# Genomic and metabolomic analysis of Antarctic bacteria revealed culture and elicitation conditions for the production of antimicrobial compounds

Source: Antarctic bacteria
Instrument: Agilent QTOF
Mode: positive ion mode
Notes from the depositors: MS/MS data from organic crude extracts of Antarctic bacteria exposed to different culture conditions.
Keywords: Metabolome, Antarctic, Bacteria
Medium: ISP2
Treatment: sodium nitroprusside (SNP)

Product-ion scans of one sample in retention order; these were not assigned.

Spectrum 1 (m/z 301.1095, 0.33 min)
269.0839 : 999
301.1117 : 282
199.0685 : 242
270.0859 : 156
143.0313 : 151
149.0429 : 98
155.0330 : 89
137.0427 : 84
179.0529 : 72
125.0319 : 53
94.0348 : 51
126.0638 : 48
67.0269 : 47
285.0813 : 47

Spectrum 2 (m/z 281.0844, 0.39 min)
149.0283 : 999
150.0353 : 300
264.0383 : 211
113.0548 : 94
191.0439 : 80
265.0420 : 70
123.0626 : 59
146.0406 : 55
255.8857 : 45
150.9607 : 40
266.0746 : 32
206.0600 : 32
253.0208 : 23

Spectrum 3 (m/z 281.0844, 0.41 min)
138.0705 : 999
149.0296 : 735
95.0382 : 495
135.9933 : 453
150.0203 : 372
174.0154 : 362
150.0407 : 354
252.9770 : 324
236.9572 : 188
191.0404 : 173
252.0821 : 124

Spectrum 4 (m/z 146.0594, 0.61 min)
91.0473 : 999
117.0490 : 848
118.0556 : 800
65.0316 : 238
128.0388 : 229
119.0531 : 196
60.0754 : 146
133.0438 : 144
60.9489 : 130
120.0335 : 114
66.0279 : 103
105.0479 : 96
102.9982 : 94
105.9449 : 94

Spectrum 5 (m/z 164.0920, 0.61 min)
146.0524 : 999
118.9523 : 268
69.0261 : 234
147.0572 : 213
149.0583 : 205
93.0624 : 196
125.9581 : 156
53.9317 : 153
109.0473 : 141
123.0566 : 134
121.0420 : 98
138.0074 : 78
103.0448 : 76
148.0281 : 72

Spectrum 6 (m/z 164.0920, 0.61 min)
146.0529 : 999
120.0349 : 666
121.0430 : 656
123.0577 : 391
109.0427 : 313
119.0244 : 310
150.0648 : 300
96.0446 : 290
94.0288 : 289
137.0738 : 253
81.0385 : 252
162.0650 : 237
107.0301 : 228
139.0776 : 226

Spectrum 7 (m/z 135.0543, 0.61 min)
81.9295 : 999
107.0538 : 887
109.0063 : 561
80.0395 : 419
107.0390 : 385
94.0575 : 370
79.0128 : 314
55.9268 : 273
119.0344 : 273
66.9948 : 268
117.0409 : 258
92.0413 : 251
118.0571 : 227
82.0569 : 203

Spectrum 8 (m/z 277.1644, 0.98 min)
147.0337 : 999
130.0566 : 813
235.0600 : 641
260.1252 : 633
123.0658 : 546
167.0649 : 520
193.0734 : 402
151.1102 : 284
260.0770 : 262
91.0465 : 252
207.1401 : 243
229.1003 : 230
263.0612 : 176
102.0504 : 173

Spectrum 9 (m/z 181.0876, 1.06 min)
125.0561 : 999
70.0530 : 659
127.0415 : 587
110.0237 : 514
154.0465 : 452
155.1018 : 392
70.0171 : 336
153.0411 : 276
98.0477 : 244
109.0628 : 227
153.0877 : 182
131.0525 : 173
164.9868 : 145
156.0538 : 114

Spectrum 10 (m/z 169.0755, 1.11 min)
169.0724 : 999
126.1263 : 91
91.0535 : 50
86.0920 : 45
143.0457 : 32
110.1037 : 31
114.0421 : 25
142.0627 : 20
133.0248 : 18
56.0449 : 16
84.0768 : 14
127.1273 : 11

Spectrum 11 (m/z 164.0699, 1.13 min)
164.0672 : 999
137.0804 : 42
136.0724 : 37
124.0859 : 31
85.0606 : 27
95.0416 : 26
149.0157 : 25
140.0422 : 21
81.0416 : 21
93.0524 : 20
136.0163 : 18
110.0906 : 14
95.0813 : 13
118.0608 : 6

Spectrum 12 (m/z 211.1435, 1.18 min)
70.0592 : 999
86.0911 : 556
183.1384 : 491
167.1436 : 169
114.0888 : 135
138.1237 : 132
98.0530 : 102
184.1447 : 102
156.1495 : 95
165.0665 : 94
150.0875 : 90
155.1431 : 86
194.1055 : 79
169.0911 : 48

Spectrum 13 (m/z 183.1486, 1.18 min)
70.0606 : 999
138.1203 : 594
155.1500 : 292
86.0880 : 224
125.0610 : 126
156.1515 : 118
159.0323 : 95
98.0523 : 77
114.0881 : 67
168.0753 : 64
95.0831 : 63
168.0430 : 57
71.0612 : 49
140.1289 : 45

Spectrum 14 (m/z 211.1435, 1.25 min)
70.0592 : 999
86.0931 : 437
170.0184 : 367
168.1302 : 359
72.0758 : 301
156.0019 : 192
51.9371 : 168
73.0812 : 139
155.1054 : 117
183.1412 : 84
138.1221 : 78

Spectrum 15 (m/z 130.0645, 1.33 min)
130.0606 : 999
103.0496 : 271
77.0345 : 266
60.0779 : 46
59.0689 : 40
78.0360 : 37
74.0532 : 37
104.9750 : 33
128.0475 : 26
73.0408 : 23
117.0522 : 21
73.0256 : 19
116.0508 : 17
51.0166 : 16

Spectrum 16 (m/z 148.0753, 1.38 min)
148.0718 : 999
130.0616 : 714
106.0659 : 293
55.0159 : 206
134.0612 : 189
123.0590 : 187
119.0613 : 133
69.0301 : 116
75.0214 : 94
108.0445 : 92
80.0490 : 86
109.0966 : 83
131.0455 : 76
131.0653 : 60

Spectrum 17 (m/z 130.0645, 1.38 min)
130.0617 : 999
103.0506 : 580
77.0346 : 109
104.0536 : 81
112.1047 : 41
58.0663 : 40
67.0385 : 37
53.0369 : 29
86.0955 : 25
81.0248 : 24
105.0660 : 21
70.0608 : 16
73.0274 : 15
91.0486 : 11

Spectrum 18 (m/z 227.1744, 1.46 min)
227.1710 : 999
86.0947 : 702
182.1485 : 327
199.1730 : 135
200.1790 : 84
114.0905 : 80
183.1550 : 56
171.1043 : 45
186.1087 : 45
116.0667 : 36
87.0973 : 36
154.1549 : 35
155.1647 : 34
173.0194 : 33

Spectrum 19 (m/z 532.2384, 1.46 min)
532.2371 : 999
200.9865 : 67
397.1169 : 66
198.1176 : 35
269.1104 : 26
503.1941 : 24
499.1784 : 23
369.2461 : 17
529.7670 : 17
332.0795 : 14

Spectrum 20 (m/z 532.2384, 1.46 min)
532.2372 : 999
299.1406 : 332
447.2306 : 257
354.1863 : 256
86.0903 : 250
193.0842 : 235
356.1820 : 218
357.1876 : 204
145.0211 : 201
441.6514 : 198
312.1613 : 180
518.2365 : 175
399.1156 : 168
241.0921 : 149

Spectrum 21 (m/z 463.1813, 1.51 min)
171.0949 : 999
196.0659 : 786
112.0760 : 747
136.0448 : 735
265.0794 : 716
268.1103 : 716
225.1493 : 593
366.0873 : 580
127.0743 : 569
384.1494 : 569
356.2392 : 560
431.2307 : 553
155.0661 : 492
160.0656 : 468

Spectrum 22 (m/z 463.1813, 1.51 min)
340.1227 : 999
109.0895 : 960
333.2001 : 911
237.0354 : 889
156.0092 : 725
194.0320 : 720
316.1813 : 686
107.0436 : 663
203.2315 : 624
110.0495 : 614
207.0976 : 558
107.0341 : 547
227.0576 : 537
203.0900 : 532

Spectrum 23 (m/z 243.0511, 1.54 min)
243.0487 : 999
70.0638 : 94
184.0309 : 39
95.0877 : 34
192.8633 : 34
182.0883 : 32
199.1120 : 32
187.0362 : 30
147.0808 : 27
175.0876 : 21
188.0987 : 20
217.0840 : 18
98.0548 : 13
185.0863 : 13

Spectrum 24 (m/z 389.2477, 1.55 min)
389.2452 : 999
82.0341 : 38
301.2061 : 29
259.2085 : 27
171.0951 : 24
129.1074 : 23
246.0205 : 22
374.1722 : 21
371.0795 : 16
149.0999 : 15
273.0102 : 15
354.1291 : 15
173.8225 : 14
333.1701 : 13

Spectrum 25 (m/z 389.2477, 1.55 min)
389.2427 : 999
181.0708 : 728
168.0591 : 434
176.0992 : 390
258.1357 : 387
127.0368 : 376
128.0709 : 354
57.0679 : 329
111.1023 : 299
261.1506 : 297
237.0846 : 293
126.0473 : 291
115.0479 : 280
232.1690 : 272

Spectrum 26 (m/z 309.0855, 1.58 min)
309.0816 : 999
291.0760 : 877
263.0732 : 440
215.1694 : 196
291.1881 : 194
131.0779 : 170
209.0169 : 157
117.0819 : 152
294.0809 : 124
293.2250 : 119
109.0598 : 116
169.0510 : 97
85.0992 : 94
251.1008 : 87

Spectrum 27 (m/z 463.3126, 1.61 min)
207.0565 : 999
111.0141 : 349
273.0971 : 337
184.0873 : 335
194.0490 : 273
251.0744 : 237
309.0695 : 235
447.2342 : 232
175.0750 : 229
197.0027 : 218
265.1048 : 209
217.0433 : 197
123.0192 : 193
122.0047 : 193

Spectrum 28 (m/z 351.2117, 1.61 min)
92.0096 : 999
105.0215 : 728
130.0151 : 694
69.0274 : 643
165.0164 : 635
121.0516 : 509
120.0300 : 502
189.0145 : 483
307.0611 : 479
224.0252 : 466
168.9830 : 461
81.0221 : 455
137.9958 : 444
230.9508 : 430

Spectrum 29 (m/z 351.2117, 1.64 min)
351.2102 : 999
212.1077 : 39
335.1277 : 35
327.8406 : 33
129.0872 : 26
156.0942 : 24
337.1267 : 24
197.1085 : 23
336.0876 : 21
184.1735 : 20
126.0879 : 17
333.0972 : 17
123.0812 : 15
178.0765 : 14

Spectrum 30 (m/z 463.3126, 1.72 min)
351.1397 : 999
445.2605 : 919
352.1476 : 412
446.2542 : 345
152.0126 : 334
291.1101 : 250
317.1537 : 233
221.0743 : 150
144.0363 : 141
357.0605 : 135
178.0170 : 129
71.0425 : 125
150.9909 : 118
448.2865 : 117

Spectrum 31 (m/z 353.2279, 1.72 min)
335.1679 : 999
79.0095 : 848
81.9837 : 834
328.0391 : 717
101.0223 : 712
337.1210 : 698
277.1736 : 617
221.0805 : 595
211.0993 : 458
280.1727 : 452
129.0150 : 427
228.1452 : 413
214.0878 : 379
293.9567 : 365

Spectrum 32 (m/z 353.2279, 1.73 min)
254.0032 : 999
67.0078 : 609
72.0347 : 569
182.0365 : 559
71.0400 : 531
197.0083 : 468
219.0178 : 464
317.1456 : 452
254.0782 : 447
69.0294 : 410
83.0009 : 405
55.0121 : 385
190.0275 : 375
200.0824 : 363

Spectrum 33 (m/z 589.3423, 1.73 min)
411.2492 : 999
413.2633 : 522
409.2324 : 462
412.2511 : 328
427.2449 : 250
429.2623 : 240
317.1207 : 163
430.2603 : 134
318.1371 : 127
410.2314 : 118
194.0451 : 112
414.2692 : 111
59.0087 : 108
209.0747 : 100

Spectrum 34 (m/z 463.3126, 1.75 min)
445.2610 : 999
353.1447 : 551
319.0586 : 457
447.1918 : 362
249.1688 : 325
457.0692 : 312
274.0755 : 298
140.0244 : 278
258.0737 : 234
460.8694 : 232
222.0862 : 216
242.9241 : 127

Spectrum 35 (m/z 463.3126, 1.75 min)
445.2549 : 999
70.0214 : 839
72.0374 : 724
351.1405 : 632
447.2860 : 524
151.9745 : 523
350.1506 : 504
293.1238 : 503
294.1355 : 481
353.1570 : 444
288.0215 : 371
137.0161 : 368
137.0432 : 345
112.0618 : 345

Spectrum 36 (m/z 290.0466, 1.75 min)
243.9883 : 999
244.9900 : 173
215.9576 : 166
245.9889 : 137
163.0580 : 132
226.9601 : 119
147.0625 : 117
159.9893 : 101
131.0323 : 87
211.0058 : 72
275.1410 : 62
94.0150 : 60
169.0424 : 60
95.0385 : 57

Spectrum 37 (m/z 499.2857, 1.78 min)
337.1917 : 999
59.0068 : 950
337.1740 : 748
292.0275 : 387
266.9339 : 334
128.9803 : 280
315.0946 : 277
264.9951 : 275
482.2266 : 246
110.0210 : 242
285.0824 : 231
380.1974 : 220
159.0334 : 186
178.9684 : 184

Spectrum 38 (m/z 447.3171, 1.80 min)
136.0112 : 999
83.9997 : 526
371.2009 : 311
249.1087 : 229
335.1468 : 213
252.1310 : 198
152.0510 : 186
54.9748 : 172
295.1754 : 170
216.0211 : 164
222.1016 : 135
186.1286 : 129
254.0678 : 128
340.0747 : 120

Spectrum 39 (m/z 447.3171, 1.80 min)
136.0074 : 999
249.0997 : 375
207.0505 : 375
69.0256 : 316
203.0247 : 196
108.9991 : 191
136.9961 : 179
165.0778 : 179
208.0555 : 176
122.0058 : 169
123.0130 : 162
164.0478 : 157
151.9973 : 144
120.0262 : 138

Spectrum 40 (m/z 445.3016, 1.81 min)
136.0094 : 999
207.0553 : 300
336.1401 : 151
108.9972 : 133
429.2507 : 130
67.0104 : 122
399.1382 : 121
335.1518 : 117
249.1001 : 117
81.0261 : 116
265.0966 : 112
147.0647 : 110
137.0188 : 109
83.0041 : 101

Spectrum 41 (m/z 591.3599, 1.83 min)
170.0243 : 999
413.2632 : 944
446.2219 : 700
357.0931 : 469
278.1549 : 456
573.3257 : 440
154.0623 : 318
187.9502 : 269
411.2534 : 242
550.9634 : 235

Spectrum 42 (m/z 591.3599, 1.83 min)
413.2661 : 999
411.2490 : 845
414.2689 : 583
429.2608 : 381
412.2539 : 312
430.2661 : 153
91.0061 : 135
323.1252 : 118
94.9837 : 106
137.0358 : 103
147.0330 : 87
313.1388 : 84
478.1590 : 80
301.1215 : 77

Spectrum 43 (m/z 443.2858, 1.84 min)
207.0522 : 999
427.2388 : 998
122.0048 : 679
83.9989 : 553
129.0127 : 465
221.0682 : 443
55.0143 : 414
57.0282 : 369
102.0091 : 367
280.1161 : 341
147.0313 : 321
149.0405 : 312
107.0369 : 310
428.2414 : 301

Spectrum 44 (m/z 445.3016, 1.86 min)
150.0846 : 999
303.0776 : 860
403.9275 : 620
129.0142 : 590
410.0654 : 533
217.1028 : 492
179.0595 : 463
130.0078 : 442
429.1569 : 436
143.0671 : 411
273.1094 : 405
430.2315 : 403
195.0659 : 399
415.2271 : 387

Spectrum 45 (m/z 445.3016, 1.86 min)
129.9976 : 999
295.1776 : 805
277.1649 : 772
207.0533 : 708
129.0406 : 663
67.0128 : 612
251.1497 : 474
427.2406 : 458
429.0854 : 413
102.0086 : 404
135.0098 : 340
319.1340 : 340
155.0508 : 323
430.2412 : 318

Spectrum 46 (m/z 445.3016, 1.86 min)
135.0041 : 999
335.1505 : 723
307.1420 : 670
207.0528 : 645
122.0109 : 532
337.1628 : 472
58.0264 : 464
429.2712 : 411
94.0256 : 399
428.2684 : 373
279.1100 : 360
155.0479 : 340
130.0005 : 335
297.0611 : 313

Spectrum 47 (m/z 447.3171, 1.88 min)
335.1388 : 999
307.1413 : 691
221.0677 : 399
207.0519 : 369
336.1357 : 293
136.0091 : 239
164.0381 : 234
337.1393 : 211
94.9825 : 200
137.0512 : 200
55.0129 : 198
233.0712 : 190
194.0939 : 188
108.9999 : 183

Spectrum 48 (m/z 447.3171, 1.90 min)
348.0115 : 999
432.2301 : 950
429.1942 : 826
429.2624 : 556
171.0109 : 441

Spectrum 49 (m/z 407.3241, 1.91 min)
365.2635 : 999
114.0390 : 898
131.0677 : 866
211.0005 : 749
268.0271 : 742
220.1239 : 738
89.0140 : 736
111.0759 : 642
113.0531 : 541
261.1644 : 477
348.2477 : 476
355.0202 : 455
231.1604 : 445
390.2491 : 421

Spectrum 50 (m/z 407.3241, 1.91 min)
131.0673 : 999
114.0421 : 406
72.0381 : 219
348.2375 : 124
95.0403 : 95
105.0205 : 87
115.0464 : 58
56.9934 : 56
261.1668 : 53
127.9886 : 51
138.0824 : 48
320.1725 : 47
305.0380 : 47
70.0230 : 46

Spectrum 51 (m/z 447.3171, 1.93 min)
405.1131 : 999
220.9413 : 773
429.2853 : 708
356.3313 : 698
59.0190 : 612
289.0862 : 570
322.9007 : 557
157.0716 : 553
416.1876 : 531
412.2414 : 462
194.2075 : 321
403.0868 : 287

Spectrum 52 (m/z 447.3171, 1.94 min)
337.1568 : 999
320.1802 : 600
430.2568 : 524
319.1780 : 515
335.1423 : 413
429.2640 : 404
191.0118 : 369
336.1398 : 321
102.0421 : 320
233.0134 : 272
128.0205 : 267
67.0098 : 242
70.0236 : 232
151.0642 : 228

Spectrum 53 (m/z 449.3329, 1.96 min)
337.1618 : 999
338.1539 : 946
95.0072 : 392
88.0277 : 346
432.2713 : 331
404.1150 : 255
346.0527 : 245
353.1840 : 221
244.0425 : 204
431.2695 : 186
97.0158 : 180
152.0242 : 122
378.9706 : 120
335.1635 : 103

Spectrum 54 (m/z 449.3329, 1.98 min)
337.1545 : 999
257.0088 : 645
431.2787 : 517
305.0215 : 453
431.2219 : 433
431.2996 : 422
241.0737 : 412
432.3467 : 272
308.1457 : 267
338.1516 : 203
172.8982 : 188
320.0038 : 129
307.1516 : 82
432.2699 : 71

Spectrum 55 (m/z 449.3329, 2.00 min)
95.0345 : 999
145.0848 : 777
91.0181 : 558
300.2464 : 530
132.0318 : 523
307.1411 : 523
339.1519 : 512
217.1056 : 501
227.0989 : 419
151.0465 : 286
207.0539 : 278
133.0468 : 277
337.1789 : 266
219.0284 : 246

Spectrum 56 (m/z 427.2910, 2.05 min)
411.3159 : 999
409.2680 : 540
412.3039 : 506
409.2942 : 505
86.0520 : 461
113.0527 : 424
412.2608 : 407
391.2680 : 371
172.9034 : 322
274.0191 : 300
298.2001 : 264
83.9969 : 222
259.9557 : 214
410.1858 : 209

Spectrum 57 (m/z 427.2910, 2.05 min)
114.0420 : 999
72.0354 : 550
160.9539 : 437
69.0290 : 405
120.0338 : 398
55.0155 : 393
87.0507 : 376
207.0586 : 339
84.0350 : 316
98.0584 : 268
321.1524 : 266
73.0008 : 246
81.0223 : 231
223.0983 : 228

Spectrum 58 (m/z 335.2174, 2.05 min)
155.0509 : 999
309.0708 : 820
258.0859 : 697
292.1708 : 630
183.0430 : 539
296.2080 : 534
307.2069 : 493
308.0813 : 326
263.0702 : 311
132.0507 : 299
304.0548 : 264
315.8651 : 234

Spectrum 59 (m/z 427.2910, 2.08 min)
131.0643 : 999
85.0539 : 938
238.1048 : 839
56.9955 : 837
234.0590 : 722
97.0511 : 706
382.2977 : 675
295.1656 : 671
393.3299 : 632
209.0432 : 621
412.3041 : 618
335.2292 : 598
416.1982 : 589
271.1460 : 555

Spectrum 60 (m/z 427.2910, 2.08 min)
387.1861 : 999
188.0132 : 848
131.0627 : 721
55.0180 : 647
122.0094 : 622
57.0292 : 622
160.0611 : 579
88.0292 : 492
58.0227 : 467
98.0479 : 443
69.0261 : 431
139.0590 : 426
95.0395 : 416
124.0600 : 375
